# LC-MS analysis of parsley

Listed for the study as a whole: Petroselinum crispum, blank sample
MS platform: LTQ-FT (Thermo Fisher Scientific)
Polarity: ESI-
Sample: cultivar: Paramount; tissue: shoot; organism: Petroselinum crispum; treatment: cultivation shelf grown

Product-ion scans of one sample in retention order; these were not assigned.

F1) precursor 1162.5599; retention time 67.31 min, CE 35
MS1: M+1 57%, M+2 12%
|m/e|norm. int. (%)|
|:-:|:-:|
|845.5541|15|
|885.3157|48|
|1034.8081|100|
|1073.3574|25|
|1076.8948|42|
|1116.8342|19|
|1119.0009|25|
|1144.2461|56|
|1145.6746|79|
|1153.9902|24|

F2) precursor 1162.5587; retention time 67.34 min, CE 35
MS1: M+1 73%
|m/e|norm. int. (%)|
|:-:|:-:|
|547.7848|13|
|1033.4708|15|
|1034.1161|4|
|1077.4192|20|
|1090.3408|15|
|1101.1238|6|
|1117.9954|3|
|1133.6277|10|
|1144.3424|100|
|1145.0476|19|

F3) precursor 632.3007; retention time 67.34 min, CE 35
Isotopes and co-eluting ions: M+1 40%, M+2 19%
|m/e|norm. int. (%)|
|:-:|:-:|
|228.1490|3|
|254.1611|32|
|272.1851|100|
|359.3297|19|
|457.2626|4|
|481.9455|5|
|503.3598|4|
|569.0734|4|
|586.7061|3|
|613.8249|3|

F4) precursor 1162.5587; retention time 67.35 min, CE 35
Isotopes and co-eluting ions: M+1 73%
|m/e|norm. int. (%)|
|:-:|:-:|
|671.3094|45|
|929.4340|19|
|1034.5419|34|
|1049.1519|32|
|1110.6864|34|
|1119.3784|16|
|1132.1660|100|
|1136.2311|34|
|1144.8619|71|
|1145.6177|89|

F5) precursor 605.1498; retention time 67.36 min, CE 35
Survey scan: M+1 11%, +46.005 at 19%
|m/e|norm. int. (%)|
|:-:|:-:|
|269.0498|100|
|311.1877|3|
|443.1473|6|
|455.2903|4|
|473.3115|30|
|545.2198|27|
|560.7849|2|
|563.3417|66|
|586.5098|2|
|587.5513|3|

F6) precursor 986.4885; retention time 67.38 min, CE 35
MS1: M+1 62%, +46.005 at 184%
|m/e|norm. int. (%)|
|:-:|:-:|
|288.1936|8|
|306.0820|100|
|815.5950|7|
|857.1511|5|
|901.7008|8|
|924.4674|17|
|942.6235|14|
|950.1277|5|
|968.0664|24|
|968.7317|17|

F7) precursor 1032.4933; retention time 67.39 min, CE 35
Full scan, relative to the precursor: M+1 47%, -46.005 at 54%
|m/e|norm. int. (%)|
|:-:|:-:|
|306.1512|100|
|897.6084|13|
|970.6416|27|
|971.5787|48|
|979.4586|21|
|996.4857|27|
|997.3428|53|
|1013.8892|8|
|1014.5719|25|
|1015.3373|81|

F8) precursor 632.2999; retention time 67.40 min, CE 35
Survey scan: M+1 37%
|m/e|norm. int. (%)|
|:-:|:-:|
|179.0683|3|
|254.0887|26|
|255.0161|3|
|272.0649|100|
|273.0659|22|
|306.1779|5|
|359.2828|30|
|360.3914|5|
|574.4424|4|
|615.4156|4|

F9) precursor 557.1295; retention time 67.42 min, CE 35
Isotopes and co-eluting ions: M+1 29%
|m/e|norm. int. (%)|
|:-:|:-:|
|163.0936|2|
|471.2401|3|
|513.1684|100|
|539.4568|6|

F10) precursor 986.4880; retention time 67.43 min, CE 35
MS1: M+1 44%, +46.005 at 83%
|m/e|norm. int. (%)|
|:-:|:-:|
|288.2361|16|
|306.1522|100|
|586.9885|3|
|826.5901|4|
|924.4166|7|
|942.4653|7|
|954.5942|2|
|965.3610|2|
|966.1937|6|
|968.3479|23|

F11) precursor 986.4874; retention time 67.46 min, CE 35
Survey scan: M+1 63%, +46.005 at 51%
|m/e|norm. int. (%)|
|:-:|:-:|
|287.8567|2|
|306.0871|100|
|483.9970|2|
|733.1428|2|
|885.4131|4|
|924.6571|7|
|968.3033|16|

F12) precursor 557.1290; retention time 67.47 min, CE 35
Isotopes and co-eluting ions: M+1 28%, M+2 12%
|m/e|norm. int. (%)|
|:-:|:-:|
|469.1248|4|
|471.2864|5|
|512.6253|3|
|513.2498|100|
|539.2820|2|

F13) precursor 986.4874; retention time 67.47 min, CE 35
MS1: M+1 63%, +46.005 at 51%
|m/e|norm. int. (%)|
|:-:|:-:|
|288.0286|11|
|306.1825|100|
|307.1036|31|
|701.0214|8|
|771.8055|6|
|907.8218|9|
|918.7845|6|
|925.6550|11|
|937.4135|9|
|969.0188|28|

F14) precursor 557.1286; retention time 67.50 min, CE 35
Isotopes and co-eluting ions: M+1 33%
|m/e|norm. int. (%)|
|:-:|:-:|
|349.0345|5|
|471.4244|3|
|513.1334|100|

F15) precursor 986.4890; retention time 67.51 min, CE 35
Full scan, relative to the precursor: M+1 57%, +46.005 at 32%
|m/e|norm. int. (%)|
|:-:|:-:|
|288.0594|12|
|306.0711|100|
|307.1252|20|
|586.7411|4|
|885.5968|4|
|924.7499|8|
|925.7576|9|
|951.4189|4|
|968.1912|6|
|969.4800|17|

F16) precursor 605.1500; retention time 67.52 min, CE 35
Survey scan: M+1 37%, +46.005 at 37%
|m/e|norm. int. (%)|
|:-:|:-:|
|269.0337|100|
|311.1620|3|
|443.2596|3|
|473.3300|30|
|545.2604|38|
|563.2930|58|
|587.3596|3|

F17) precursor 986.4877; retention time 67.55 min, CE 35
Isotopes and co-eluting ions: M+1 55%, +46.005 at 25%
|m/e|norm. int. (%)|
|:-:|:-:|
|306.0980|100|
|307.0060|53|
|454.1006|8|
|705.2917|8|
|856.9913|8|
|923.0260|16|
|925.6230|17|
|943.2654|9|
|949.7644|12|
|969.3752|12|

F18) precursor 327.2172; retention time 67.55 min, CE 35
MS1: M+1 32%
|m/e|norm. int. (%)|
|:-:|:-:|
|157.0604|16|
|171.0944|44|
|181.1446|12|
|196.9255|14|
|201.1929|87|
|213.2344|11|
|223.0132|7|
|273.3123|13|
|291.2596|72|
|309.2406|100|

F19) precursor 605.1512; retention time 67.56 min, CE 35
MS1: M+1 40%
|m/e|norm. int. (%)|
|:-:|:-:|
|269.1302|100|
|311.0037|6|
|443.2581|8|
|473.2524|31|
|545.2966|41|
|563.2637|78|

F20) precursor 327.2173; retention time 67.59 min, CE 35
|m/e|norm. int. (%)|
|:-:|:-:|
|157.0845|11|
|171.1265|47|
|183.0503|7|
|185.0621|10|
|197.1460|14|
|201.0844|100|
|229.0845|7|
|281.1192|8|
|291.2047|66|
|309.3252|73|

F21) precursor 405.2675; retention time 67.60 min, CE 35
|m/e|norm. int. (%)|
|:-:|:-:|
|307.1909|3|
|341.4164|30|
|359.3027|100|
|361.0570|2|
|387.0738|7|

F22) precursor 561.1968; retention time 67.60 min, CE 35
|m/e|norm. int. (%)|
|:-:|:-:|
|374.0622|77|
|413.3499|52|
|471.0886|62|
|491.2619|53|
|515.4973|50|
|517.5741|100|
|523.2580|88|
|534.0209|61|
|542.8993|83|
|543.5389|94|

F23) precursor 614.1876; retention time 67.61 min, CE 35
|m/e|norm. int. (%)|
|:-:|:-:|
|243.0294|30|
|357.1440|27|
|551.2801|34|
|554.1614|30|
|570.4180|40|
|578.1345|54|
|593.3506|43|
|595.2819|100|
|596.2003|37|
|604.7032|30|

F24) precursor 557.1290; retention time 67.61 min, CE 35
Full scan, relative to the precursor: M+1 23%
|m/e|norm. int. (%)|
|:-:|:-:|
|426.6934|5|
|471.0248|7|
|471.9418|5|
|482.1303|3|
|513.5250|23|
|514.1987|100|
|522.1516|3|
|539.9509|11|
|540.8469|4|
|541.8177|4|

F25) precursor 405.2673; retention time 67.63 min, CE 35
|m/e|norm. int. (%)|
|:-:|:-:|
|194.9396|2|
|321.2675|2|
|341.2989|28|
|359.2480|100|
|378.8075|2|
|386.8549|3|
|389.3633|2|

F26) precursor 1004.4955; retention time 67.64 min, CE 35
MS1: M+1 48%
|m/e|norm. int. (%)|
|:-:|:-:|
|636.5980|54|
|697.2341|60|
|803.5730|58|
|903.2421|46|
|912.2996|43|
|930.0286|92|
|933.0892|72|
|958.3629|52|
|986.0841|100|
|986.8164|91|

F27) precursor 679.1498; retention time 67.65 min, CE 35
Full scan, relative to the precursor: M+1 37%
|m/e|norm. int. (%)|
|:-:|:-:|
|345.2351|2|
|471.7754|2|
|600.9542|3|
|635.2698|100|
|660.7723|3|

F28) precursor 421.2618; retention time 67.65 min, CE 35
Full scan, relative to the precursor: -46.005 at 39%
|m/e|norm. int. (%)|
|:-:|:-:|
|307.1125|8|
|325.2995|56|
|337.4114|11|
|339.3953|29|
|343.3861|9|
|349.1987|10|
|357.3100|100|
|375.4031|41|
|376.9713|12|
|403.2841|14|

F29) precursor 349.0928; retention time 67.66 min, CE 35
|m/e|norm. int. (%)|
|:-:|:-:|
|145.0294|4|
|201.1077|100|
|269.3154|4|
|303.1646|12|
|305.1887|9|
|313.1180|6|
|313.9553|15|
|330.1772|15|
|331.3422|26|
|333.3460|8|

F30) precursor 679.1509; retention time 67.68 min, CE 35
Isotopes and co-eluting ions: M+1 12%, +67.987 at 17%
|m/e|norm. int. (%)|
|:-:|:-:|
|430.4592|3|
|471.3661|3|
|589.1016|4|
|591.2549|2|
|634.4344|5|
|635.2789|100|
|660.6973|5|

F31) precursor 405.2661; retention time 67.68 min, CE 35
|m/e|norm. int. (%)|
|:-:|:-:|
|329.2376|2|
|341.3846|36|
|359.3410|100|
|361.1398|3|
|362.0980|4|
|387.2572|20|

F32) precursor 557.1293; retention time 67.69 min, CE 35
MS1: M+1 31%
|m/e|norm. int. (%)|
|:-:|:-:|
|291.1819|4|
|462.3865|2|
|495.2236|2|
|496.4637|3|
|512.1701|3|
|514.1593|100|
|521.4874|3|
|530.6033|4|
|539.3294|5|
|544.3994|3|

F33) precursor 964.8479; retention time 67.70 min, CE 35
|m/e|norm. int. (%)|
|:-:|:-:|
|346.1992|34|
|467.5306|42|
|523.7321|46|
|713.4062|40|
|878.6017|22|
|880.2496|26|
|918.2057|72|
|920.7229|100|
|932.5754|46|
|947.6422|34|

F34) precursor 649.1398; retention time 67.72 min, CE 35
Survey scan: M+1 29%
|m/e|norm. int. (%)|
|:-:|:-:|
|419.1620|2|
|465.4686|4|
|503.2080|2|
|565.3307|5|
|605.2314|100|
|613.9022|4|
|630.5678|4|
|631.3354|3|

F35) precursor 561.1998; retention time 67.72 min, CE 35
|m/e|norm. int. (%)|
|:-:|:-:|
|279.9199|24|
|331.2333|23|
|476.9239|20|
|489.4596|21|
|515.2744|100|
|516.2465|10|
|517.6024|43|
|525.4528|11|
|542.8354|26|
|543.8616|30|

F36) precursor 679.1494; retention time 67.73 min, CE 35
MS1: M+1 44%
|m/e|norm. int. (%)|
|:-:|:-:|
|434.7113|4|
|580.4288|3|
|592.9233|4|
|593.6224|3|
|606.3589|4|
|614.5837|4|
|633.3843|5|
|635.3022|100|
|646.8316|3|
|660.6298|5|

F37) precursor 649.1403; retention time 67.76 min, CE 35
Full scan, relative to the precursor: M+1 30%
|m/e|norm. int. (%)|
|:-:|:-:|
|193.0063|4|
|447.2294|3|
|465.2888|9|
|483.4596|6|
|531.7040|3|
|603.4570|4|
|605.1971|100|
|605.8588|3|
|611.0396|3|
|631.1768|11|

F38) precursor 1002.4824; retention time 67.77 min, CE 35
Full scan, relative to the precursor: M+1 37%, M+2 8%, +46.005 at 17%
|m/e|norm. int. (%)|
|:-:|:-:|
|306.1517|100|
|397.4838|14|
|721.5632|22|
|873.5388|11|
|918.7776|15|
|925.9749|9|
|935.4504|7|
|940.5541|20|
|974.2825|10|
|984.4540|28|

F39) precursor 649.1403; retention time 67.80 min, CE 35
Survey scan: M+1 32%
|m/e|norm. int. (%)|
|:-:|:-:|
|465.2661|5|
|586.2333|5|
|603.5583|5|
|605.2806|100|
|616.5554|3|
|630.7055|9|
|631.5748|4|

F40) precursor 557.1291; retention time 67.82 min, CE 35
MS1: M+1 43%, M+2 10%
|m/e|norm. int. (%)|
|:-:|:-:|
|462.0268|3|
|472.1479|4|
|490.4455|2|
|514.1914|100|
|539.9998|8|
|543.2184|2|

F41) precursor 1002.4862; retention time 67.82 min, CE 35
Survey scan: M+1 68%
|m/e|norm. int. (%)|
|:-:|:-:|
|306.1768|100|
|671.4661|5|
|853.9943|11|
|910.0566|6|
|916.4280|5|
|919.6478|4|
|956.1627|9|
|958.4519|16|
|984.5037|25|
|999.1367|3|

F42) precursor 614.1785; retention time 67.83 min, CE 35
|m/e|norm. int. (%)|
|:-:|:-:|
|295.2974|16|
|316.8644|29|
|496.1510|16|
|551.3423|16|
|552.4565|32|
|567.3867|16|
|568.0566|18|
|569.4330|100|
|570.5795|23|
|595.4090|38|

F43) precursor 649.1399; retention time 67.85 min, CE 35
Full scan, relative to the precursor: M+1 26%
|m/e|norm. int. (%)|
|:-:|:-:|
|208.9687|6|
|305.0738|7|
|465.3452|20|
|466.3116|12|
|483.4380|8|
|553.3024|7|
|604.1375|11|
|606.3571|100|
|631.3402|19|
|635.0915|16|

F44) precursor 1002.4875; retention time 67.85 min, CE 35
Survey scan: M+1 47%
|m/e|norm. int. (%)|
|:-:|:-:|
|288.2288|22|
|306.1031|74|
|597.1887|15|
|619.5660|8|
|739.3747|20|
|920.3225|13|
|922.5132|19|
|957.9469|27|
|970.1479|9|
|984.5293|100|

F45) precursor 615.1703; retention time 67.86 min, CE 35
|m/e|norm. int. (%)|
|:-:|:-:|
|425.1979|26|
|427.2835|51|
|469.2347|100|
|471.3027|72|
|512.8985|27|
|551.4076|35|
|553.3097|34|
|571.4061|49|
|596.2056|24|
|597.3907|43|

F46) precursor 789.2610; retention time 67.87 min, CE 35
|m/e|norm. int. (%)|
|:-:|:-:|
|456.3935|46|
|561.4216|60|
|594.4509|43|
|661.5685|68|
|700.1202|100|
|703.2720|63|
|727.0033|45|
|745.4965|44|
|752.4508|50|
|770.3533|42|

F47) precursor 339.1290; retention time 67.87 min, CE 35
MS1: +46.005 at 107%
|m/e|norm. int. (%)|
|:-:|:-:|
|125.0828|3|
|161.0003|7|
|182.9056|5|
|201.0024|6|
|207.1462|100|
|277.2603|4|
|293.3168|5|
|295.2946|5|
|321.3674|59|
|323.2578|7|

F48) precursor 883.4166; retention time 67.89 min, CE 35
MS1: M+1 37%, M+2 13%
|m/e|norm. int. (%)|
|:-:|:-:|
|605.2924|24|
|709.6779|43|
|751.1877|31|
|769.5779|59|
|806.4092|47|
|837.1741|96|
|838.7868|100|
|839.4941|27|
|840.3610|41|
|864.7195|65|

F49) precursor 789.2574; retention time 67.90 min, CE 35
|m/e|norm. int. (%)|
|:-:|:-:|
|427.3429|25|
|441.1572|32|
|546.4650|53|
|595.9518|29|
|655.3395|62|
|666.0212|22|
|728.7456|25|
|742.6027|98|
|743.7108|100|
|771.4948|27|

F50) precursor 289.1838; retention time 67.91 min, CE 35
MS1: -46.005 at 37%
|m/e|norm. int. (%)|
|:-:|:-:|
|271.2119|100|
|273.3113|3|

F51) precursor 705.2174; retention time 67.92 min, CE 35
|m/e|norm. int. (%)|
|:-:|:-:|
|375.2199|7|
|393.4579|9|
|471.2359|100|
|637.1333|8|
|658.8122|21|
|661.1351|82|
|669.1055|8|
|669.8925|9|
|675.9884|10|
|687.5156|27|

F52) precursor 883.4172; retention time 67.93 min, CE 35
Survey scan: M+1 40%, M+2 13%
|m/e|norm. int. (%)|
|:-:|:-:|
|581.3269|19|
|697.4240|49|
|741.7112|28|
|796.3176|17|
|817.9255|16|
|820.3516|23|
|837.3843|19|
|839.0755|30|
|851.6866|23|
|865.5033|100|

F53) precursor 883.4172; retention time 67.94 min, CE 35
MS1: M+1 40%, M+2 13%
|m/e|norm. int. (%)|
|:-:|:-:|
|563.5665|61|
|608.3822|47|
|670.2468|67|
|741.8076|53|
|786.5682|44|
|821.1487|43|
|833.4552|89|
|853.2849|66|
|860.0942|100|
|874.5297|48|

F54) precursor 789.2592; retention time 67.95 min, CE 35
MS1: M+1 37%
|m/e|norm. int. (%)|
|:-:|:-:|
|458.2040|83|
|459.2885|71|
|613.6419|100|
|681.0499|78|
|683.6846|97|
|724.9212|94|
|742.6335|74|
|743.6708|68|
|770.3072|73|
|774.3157|74|

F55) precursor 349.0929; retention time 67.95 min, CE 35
|m/e|norm. int. (%)|
|:-:|:-:|
|145.0276|6|
|162.9029|4|
|201.0644|100|
|303.1924|11|
|305.0166|11|
|313.8947|3|
|329.0440|3|
|330.3770|27|
|331.3743|23|
|333.2819|3|

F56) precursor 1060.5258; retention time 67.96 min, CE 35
|m/e|norm. int. (%)|
|:-:|:-:|
|488.6516|20|
|579.2490|17|
|761.3630|32|
|889.6641|30|
|931.8893|26|
|1014.0200|29|
|1014.6720|21|
|1016.5981|18|
|1024.3785|30|
|1042.3547|100|

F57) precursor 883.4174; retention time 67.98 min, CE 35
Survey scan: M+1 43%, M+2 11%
|m/e|norm. int. (%)|
|:-:|:-:|
|442.2999|40|
|513.2379|55|
|546.4598|52|
|721.2152|33|
|790.7740|41|
|825.3286|43|
|836.2493|100|
|838.5794|75|
|847.2791|48|
|861.2808|46|

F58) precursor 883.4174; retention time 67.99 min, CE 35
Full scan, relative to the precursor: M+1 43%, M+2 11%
|m/e|norm. int. (%)|
|:-:|:-:|
|574.3713|78|
|587.3490|54|
|606.3708|47|
|715.3765|28|
|747.3614|39|
|770.6431|100|
|823.5819|60|
|826.5163|50|
|840.3088|31|
|865.5870|44|

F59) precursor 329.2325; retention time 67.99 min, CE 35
|m/e|norm. int. (%)|
|:-:|:-:|
|171.1720|7|
|185.0290|10|
|197.1795|6|
|211.0863|9|
|229.1832|14|
|283.1096|4|
|291.2463|6|
|293.1805|18|
|309.2170|19|
|311.2516|100|

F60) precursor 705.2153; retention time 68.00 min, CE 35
|m/e|norm. int. (%)|
|:-:|:-:|
|471.2498|100|
|539.0043|17|
|543.3467|7|
|545.4209|17|
|628.8911|11|
|661.2739|100|
|672.4902|9|
|673.1833|31|
|686.2551|11|
|687.1077|40|

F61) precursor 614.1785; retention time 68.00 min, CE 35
|m/e|norm. int. (%)|
|:-:|:-:|
|295.3112|15|
|384.4167|18|
|385.3203|15|
|428.4658|39|
|528.2481|29|
|568.2184|25|
|569.3654|24|
|570.3603|31|
|595.3281|100|
|596.5162|35|

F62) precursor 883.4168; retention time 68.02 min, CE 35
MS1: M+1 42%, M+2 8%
|m/e|norm. int. (%)|
|:-:|:-:|
|329.3609|20|
|578.3640|34|
|758.2511|25|
|792.9002|17|
|822.8316|20|
|838.1900|55|
|840.4660|100|
|846.5460|37|
|865.6924|22|
|866.4985|52|

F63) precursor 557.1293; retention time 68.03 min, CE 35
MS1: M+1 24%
|m/e|norm. int. (%)|
|:-:|:-:|
|471.3307|3|
|513.2599|100|
|520.1081|2|

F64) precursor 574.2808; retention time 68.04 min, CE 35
|m/e|norm. int. (%)|
|:-:|:-:|
|243.8451|3|
|254.1055|4|
|272.3202|5|
|288.3360|7|
|306.1064|100|
|479.5822|3|
|510.1677|3|
|528.3250|3|
|530.2661|6|
|531.7690|5|

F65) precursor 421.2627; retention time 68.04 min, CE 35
|m/e|norm. int. (%)|
|:-:|:-:|
|256.2803|15|
|323.3322|19|
|341.2185|13|
|357.2742|100|
|358.2021|31|
|375.0446|80|
|386.0836|27|
|391.2663|20|
|401.8561|11|
|403.2738|73|

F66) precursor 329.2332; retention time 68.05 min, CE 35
|m/e|norm. int. (%)|
|:-:|:-:|
|171.0872|11|
|197.1553|7|
|199.1856|13|
|211.1297|6|
|229.2482|13|
|285.2412|7|
|291.2928|13|
|293.3398|26|
|309.2887|31|
|311.2397|100|

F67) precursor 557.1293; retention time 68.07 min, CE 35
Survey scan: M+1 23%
|m/e|norm. int. (%)|
|:-:|:-:|
|349.2182|4|
|471.2243|3|
|509.6970|2|
|513.1155|100|
|513.7419|4|

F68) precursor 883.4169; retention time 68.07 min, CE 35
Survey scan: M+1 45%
|m/e|norm. int. (%)|
|:-:|:-:|
|482.0742|34|
|575.4481|66|
|631.2220|50|
|812.1123|100|
|823.4797|32|
|828.3301|62|
|844.9146|55|
|849.7361|36|
|855.6851|61|
|867.6826|56|

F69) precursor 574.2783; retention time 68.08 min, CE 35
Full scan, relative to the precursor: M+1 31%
|m/e|norm. int. (%)|
|:-:|:-:|
|272.1301|9|
|288.1680|2|
|306.1027|100|
|432.2425|2|
|489.5218|2|
|495.4145|3|
|532.3831|9|
|536.5981|2|
|546.5532|6|
|556.5628|6|

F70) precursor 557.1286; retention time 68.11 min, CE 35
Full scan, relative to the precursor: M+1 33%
|m/e|norm. int. (%)|
|:-:|:-:|
|349.0990|3|
|469.3921|2|
|471.3400|4|
|513.1329|100|
|539.5273|3|

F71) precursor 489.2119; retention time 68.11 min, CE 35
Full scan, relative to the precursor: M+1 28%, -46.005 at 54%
|m/e|norm. int. (%)|
|:-:|:-:|
|200.9160|17|
|207.1626|27|
|307.3688|17|
|351.9281|34|
|401.3446|41|
|443.1672|93|
|444.2734|21|
|454.1952|100|
|461.2353|19|
|470.9085|58|

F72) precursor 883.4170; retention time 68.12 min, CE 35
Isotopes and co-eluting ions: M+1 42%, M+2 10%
|m/e|norm. int. (%)|
|:-:|:-:|
|345.3740|50|
|629.5471|57|
|736.6498|64|
|789.3134|73|
|798.8112|100|
|823.1154|60|
|823.8837|70|
|838.7899|97|
|853.5555|62|
|868.1755|49|

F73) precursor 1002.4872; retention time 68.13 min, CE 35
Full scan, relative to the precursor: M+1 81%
|m/e|norm. int. (%)|
|:-:|:-:|
|288.2834|54|
|306.0574|65|
|307.2007|64|
|545.1333|50|
|740.5129|69|
|870.6316|83|
|887.9041|50|
|941.8041|51|
|979.5314|75|
|985.5586|100|

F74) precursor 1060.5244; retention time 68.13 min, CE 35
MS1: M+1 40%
|m/e|norm. int. (%)|
|:-:|:-:|
|306.0630|65|
|719.1015|14|
|753.2883|14|
|834.8064|49|
|837.3848|18|
|902.1730|32|
|958.2760|77|
|973.5098|53|
|998.4424|25|
|1042.3350|100|

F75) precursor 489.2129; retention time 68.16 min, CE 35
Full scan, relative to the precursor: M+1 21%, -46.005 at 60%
|m/e|norm. int. (%)|
|:-:|:-:|
|327.1553|16|
|342.7607|24|
|352.0697|18|
|442.6610|12|
|443.3736|100|
|445.3137|16|
|451.3793|24|
|454.3536|56|
|469.7813|13|
|471.2226|38|

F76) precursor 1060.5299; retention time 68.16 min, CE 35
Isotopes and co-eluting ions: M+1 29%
|m/e|norm. int. (%)|
|:-:|:-:|
|306.1911|37|
|679.9410|14|
|955.8114|16|
|966.3955|23|
|973.7064|58|
|986.0438|29|
|998.4457|73|
|1010.6100|18|
|1015.4567|14|
|1024.5520|100|

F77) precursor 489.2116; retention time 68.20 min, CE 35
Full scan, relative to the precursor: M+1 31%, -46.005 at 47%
|m/e|norm. int. (%)|
|:-:|:-:|
|179.0611|12|
|284.9883|24|
|408.4322|14|
|442.9528|100|
|445.0023|35|
|451.1357|20|
|452.9930|19|
|454.2362|70|
|470.5097|16|
|471.2391|20|

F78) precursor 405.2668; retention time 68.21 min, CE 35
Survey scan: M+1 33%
|m/e|norm. int. (%)|
|:-:|:-:|
|174.1198|3|
|313.2501|3|
|317.3869|2|
|341.3638|25|
|345.1488|3|
|359.2852|100|
|363.1165|2|
|373.1323|9|
|385.2854|2|
|387.2829|16|

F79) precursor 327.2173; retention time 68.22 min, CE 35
|m/e|norm. int. (%)|
|:-:|:-:|
|156.9516|9|
|171.0587|5|
|185.0824|8|
|197.1092|19|
|201.1950|15|
|209.1617|8|
|265.1556|6|
|291.2975|50|
|299.1864|4|
|309.2775|100|

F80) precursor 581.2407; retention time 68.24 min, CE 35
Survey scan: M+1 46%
|m/e|norm. int. (%)|
|:-:|:-:|
|239.1657|7|
|285.1423|15|
|493.3008|4|
|537.3418|100|

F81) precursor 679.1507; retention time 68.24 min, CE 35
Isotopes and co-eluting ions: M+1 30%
|m/e|norm. int. (%)|
|:-:|:-:|
|462.7997|3|
|521.0842|3|
|593.2404|4|
|594.8906|2|
|632.5027|8|
|633.2894|2|
|635.2780|100|
|647.6053|10|
|660.6096|8|

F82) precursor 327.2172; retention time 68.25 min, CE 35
|m/e|norm. int. (%)|
|:-:|:-:|
|157.0610|15|
|170.9856|6|
|185.1630|13|
|197.1806|16|
|199.0184|5|
|201.1403|10|
|209.1480|10|
|283.2498|8|
|291.2334|37|
|309.2271|100|

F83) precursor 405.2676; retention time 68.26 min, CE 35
|m/e|norm. int. (%)|
|:-:|:-:|
|314.9977|3|
|320.9369|3|
|329.3212|4|
|341.3941|13|
|359.2688|100|
|361.2108|4|
|373.1572|7|
|387.2013|14|

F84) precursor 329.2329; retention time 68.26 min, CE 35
|m/e|norm. int. (%)|
|:-:|:-:|
|171.1258|15|
|199.1519|7|
|201.2159|14|
|211.1941|8|
|213.1423|14|
|229.2295|7|
|291.3408|10|
|293.3672|31|
|309.2791|18|
|311.3450|100|

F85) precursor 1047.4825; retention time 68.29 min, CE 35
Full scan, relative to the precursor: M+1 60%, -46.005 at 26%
|m/e|norm. int. (%)|
|:-:|:-:|
|429.4220|27|
|539.4035|34|
|655.3120|26|
|844.4695|8|
|874.0682|100|
|906.9673|13|
|946.2546|38|
|971.3501|18|
|1003.5374|8|
|1016.8059|18|

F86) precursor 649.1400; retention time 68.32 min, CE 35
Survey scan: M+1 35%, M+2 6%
|m/e|norm. int. (%)|
|:-:|:-:|
|415.0438|2|
|465.3481|2|
|504.3247|4|
|560.3184|3|
|561.2234|3|
|603.2185|7|
|605.1944|100|

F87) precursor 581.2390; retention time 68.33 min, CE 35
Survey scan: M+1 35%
|m/e|norm. int. (%)|
|:-:|:-:|
|239.2640|5|
|253.1736|3|
|285.2111|16|
|493.4428|4|
|537.2608|100|

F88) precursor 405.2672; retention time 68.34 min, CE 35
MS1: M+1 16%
|m/e|norm. int. (%)|
|:-:|:-:|
|309.1094|2|
|359.3163|100|
|371.2756|3|
|387.3824|9|

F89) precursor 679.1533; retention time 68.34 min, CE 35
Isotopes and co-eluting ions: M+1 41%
|m/e|norm. int. (%)|
|:-:|:-:|
|587.5424|2|
|615.6040|2|
|633.5259|3|
|635.2810|100|
|664.3171|2|

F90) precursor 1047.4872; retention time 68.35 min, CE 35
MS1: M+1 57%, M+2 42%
|m/e|norm. int. (%)|
|:-:|:-:|
|636.2996|10|
|773.1421|9|
|867.2567|15|
|877.3063|19|
|905.0948|17|
|933.1002|14|
|985.7258|29|
|992.4453|100|
|1015.7122|18|
|1029.3568|63|

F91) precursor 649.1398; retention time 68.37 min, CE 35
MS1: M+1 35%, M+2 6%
|m/e|norm. int. (%)|
|:-:|:-:|
|475.1687|3|
|605.3078|100|

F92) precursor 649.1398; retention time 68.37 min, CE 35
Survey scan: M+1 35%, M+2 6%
|m/e|norm. int. (%)|
|:-:|:-:|
|323.1312|3|
|350.2631|6|
|474.3131|5|
|484.4432|9|
|569.2400|4|
|577.7235|4|
|604.3596|20|
|606.1961|100|
|614.0183|5|
|631.3168|6|

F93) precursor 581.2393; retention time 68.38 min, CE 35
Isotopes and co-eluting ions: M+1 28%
|m/e|norm. int. (%)|
|:-:|:-:|
|239.0660|4|
|285.2420|9|
|286.2361|4|
|494.1645|2|
|521.2709|2|
|537.2098|27|
|538.3353|100|
|549.9413|3|
|563.4693|3|
|564.3218|4|

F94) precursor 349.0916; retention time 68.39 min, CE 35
|m/e|norm. int. (%)|
|:-:|:-:|
|119.0137|4|
|144.9450|5|
|163.1803|6|
|201.0162|100|
|286.3084|6|
|289.2204|4|
|305.3239|13|
|313.9153|10|
|330.3559|18|
|331.3569|12|

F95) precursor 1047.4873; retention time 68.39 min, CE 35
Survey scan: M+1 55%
|m/e|norm. int. (%)|
|:-:|:-:|
|545.1361|36|
|853.1832|24|
|922.4590|100|
|942.7223|51|
|965.3438|33|
|1011.2217|22|
|1028.8615|36|
|1029.4689|21|

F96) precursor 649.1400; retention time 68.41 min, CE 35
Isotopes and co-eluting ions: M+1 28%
|m/e|norm. int. (%)|
|:-:|:-:|
|507.6918|2|
|515.0695|2|
|571.2407|2|
|573.5250|2|
|581.4533|2|
|602.4244|4|
|605.2535|100|
|611.3038|2|
|630.5071|4|
|631.3595|3|

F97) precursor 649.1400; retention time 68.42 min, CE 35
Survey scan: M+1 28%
|m/e|norm. int. (%)|
|:-:|:-:|
|329.3541|8|
|483.3074|16|
|574.2344|9|
|586.2858|16|
|596.5222|11|
|603.5564|21|
|604.4362|9|
|605.7278|25|
|606.3584|100|
|621.8578|8|

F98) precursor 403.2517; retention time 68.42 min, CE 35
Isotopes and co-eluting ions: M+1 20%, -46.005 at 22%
|m/e|norm. int. (%)|
|:-:|:-:|
|185.0038|5|
|217.1071|5|
|245.0826|5|
|291.0732|9|
|327.2682|6|
|329.1791|5|
|339.2724|71|
|357.2466|96|
|371.1518|100|
|385.1420|43|

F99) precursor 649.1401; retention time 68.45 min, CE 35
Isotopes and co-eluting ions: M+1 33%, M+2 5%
|m/e|norm. int. (%)|
|:-:|:-:|
|397.1881|7|
|578.5627|6|
|586.2165|8|
|588.7980|16|
|595.3903|7|
|604.3088|7|
|605.1070|14|
|606.3076|100|
|613.4005|10|
|631.4581|44|

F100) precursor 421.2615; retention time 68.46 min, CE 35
|m/e|norm. int. (%)|
|:-:|:-:|
|153.0891|7|
|325.3334|15|
|339.3852|27|
|343.4025|16|
|349.3338|6|
|357.4355|100|
|374.8288|14|
|377.2254|11|
|385.6509|5|
|403.2835|22|

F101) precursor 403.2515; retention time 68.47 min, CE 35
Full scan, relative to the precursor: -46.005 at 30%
|m/e|norm. int. (%)|
|:-:|:-:|
|151.0455|5|
|291.3405|5|
|327.2108|11|
|335.3076|6|
|339.3435|45|
|357.1605|100|
|359.0271|6|
|367.3033|8|
|371.1542|53|
|385.3117|26|

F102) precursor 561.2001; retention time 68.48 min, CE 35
|m/e|norm. int. (%)|
|:-:|:-:|
|230.9819|48|
|282.2379|44|
|316.9712|35|
|369.9401|78|
|448.0512|62|
|469.4805|41|
|515.6270|76|
|517.3072|87|
|526.4673|43|
|543.2913|100|

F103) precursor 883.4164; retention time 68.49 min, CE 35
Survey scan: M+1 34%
|m/e|norm. int. (%)|
|:-:|:-:|
|511.3471|38|
|605.1039|48|
|643.4562|61|
|738.7309|50|
|771.7599|38|
|799.1716|34|
|837.8330|59|
|838.8091|45|
|839.6365|100|
|855.3190|63|

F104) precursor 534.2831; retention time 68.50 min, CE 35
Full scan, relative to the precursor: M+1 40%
|m/e|norm. int. (%)|
|:-:|:-:|
|443.3416|3|
|456.3635|5|
|459.7751|3|
|474.2543|100|
|488.3574|4|
|489.1578|5|
|490.4274|4|
|496.5576|5|
|498.4972|6|
|516.2699|7|

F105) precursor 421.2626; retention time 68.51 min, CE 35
|m/e|norm. int. (%)|
|:-:|:-:|
|312.2387|15|
|325.3807|24|
|337.2800|10|
|339.3070|24|
|349.1370|11|
|357.3492|100|
|375.2591|61|
|377.3143|11|
|385.2575|22|
|403.3520|18|

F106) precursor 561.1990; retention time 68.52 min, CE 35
|m/e|norm. int. (%)|
|:-:|:-:|
|407.8850|42|
|429.2142|50|
|457.5243|30|
|465.9723|49|
|476.9658|37|
|487.3088|30|
|493.0202|26|
|517.2860|62|
|543.5623|100|
|547.4746|50|

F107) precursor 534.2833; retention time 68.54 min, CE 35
|m/e|norm. int. (%)|
|:-:|:-:|
|456.6570|7|
|462.2023|3|
|474.2679|100|
|489.0181|3|
|489.9206|4|
|491.0312|4|
|496.3172|6|
|497.2861|3|
|498.1856|17|
|502.1072|5|

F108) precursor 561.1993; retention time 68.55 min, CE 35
|m/e|norm. int. (%)|
|:-:|:-:|
|313.2717|56|
|354.0139|47|
|367.4009|32|
|489.3700|26|
|499.9181|39|
|517.3489|51|
|519.4166|100|
|539.9194|28|
|543.4450|44|
|546.3822|28|

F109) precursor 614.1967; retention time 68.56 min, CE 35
|m/e|norm. int. (%)|
|:-:|:-:|
|243.1464|29|
|295.3113|29|
|317.0447|34|
|442.1948|27|
|449.3023|43|
|526.1193|24|
|541.4128|24|
|552.5018|57|
|595.2792|100|
|596.4288|48|

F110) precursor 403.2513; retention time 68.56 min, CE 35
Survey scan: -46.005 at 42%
|m/e|norm. int. (%)|
|:-:|:-:|
|185.1079|4|
|190.9514|6|
|339.2804|64|
|343.0211|12|
|357.1779|100|
|359.2546|16|
|367.1696|14|
|371.2220|28|
|375.2263|7|
|385.3223|21|

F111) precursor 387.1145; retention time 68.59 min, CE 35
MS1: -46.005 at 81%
|m/e|norm. int. (%)|
|:-:|:-:|
|329.1992|2|
|341.2041|100|
|343.2280|3|
|369.3591|11|
|371.4345|6|

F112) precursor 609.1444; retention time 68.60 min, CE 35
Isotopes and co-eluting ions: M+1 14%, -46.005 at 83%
|m/e|norm. int. (%)|
|:-:|:-:|
|225.1334|24|
|353.2374|22|
|461.3660|16|
|464.8992|26|
|524.0195|20|
|546.6303|19|
|548.3417|24|
|565.3846|41|
|590.7758|100|
|594.2960|16|

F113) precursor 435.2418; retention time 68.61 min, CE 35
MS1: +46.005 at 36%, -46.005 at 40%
|m/e|norm. int. (%)|
|:-:|:-:|
|236.8995|17|
|246.9119|18|
|339.3478|31|
|377.4372|17|
|389.1588|100|
|391.1923|42|
|399.8552|54|
|403.1646|31|
|416.1429|21|
|417.1842|56|

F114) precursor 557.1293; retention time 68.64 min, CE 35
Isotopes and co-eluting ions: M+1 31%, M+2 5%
|m/e|norm. int. (%)|
|:-:|:-:|
|513.1811|100|
|521.4642|3|
|541.3068|2|

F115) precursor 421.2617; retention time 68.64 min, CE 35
|m/e|norm. int. (%)|
|:-:|:-:|
|152.9580|22|
|162.8341|19|
|321.3982|15|
|331.2538|16|
|339.3447|100|
|341.4008|31|
|343.3681|30|
|359.3829|20|
|375.1481|89|
|377.2941|28|

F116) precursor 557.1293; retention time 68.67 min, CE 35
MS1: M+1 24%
|m/e|norm. int. (%)|
|:-:|:-:|
|349.2386|5|
|471.2135|6|
|513.2772|100|
|538.5682|3|

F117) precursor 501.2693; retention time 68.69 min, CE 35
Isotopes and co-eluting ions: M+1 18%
|m/e|norm. int. (%)|
|:-:|:-:|
|207.1370|100|
|229.1248|75|
|247.1849|47|
|437.0785|43|
|454.4387|35|
|455.1706|45|
|457.3935|24|
|465.0876|15|
|473.7417|12|
|482.9627|22|

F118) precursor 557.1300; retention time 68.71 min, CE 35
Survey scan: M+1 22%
|m/e|norm. int. (%)|
|:-:|:-:|
|471.1657|2|
|511.4409|2|
|513.1585|100|
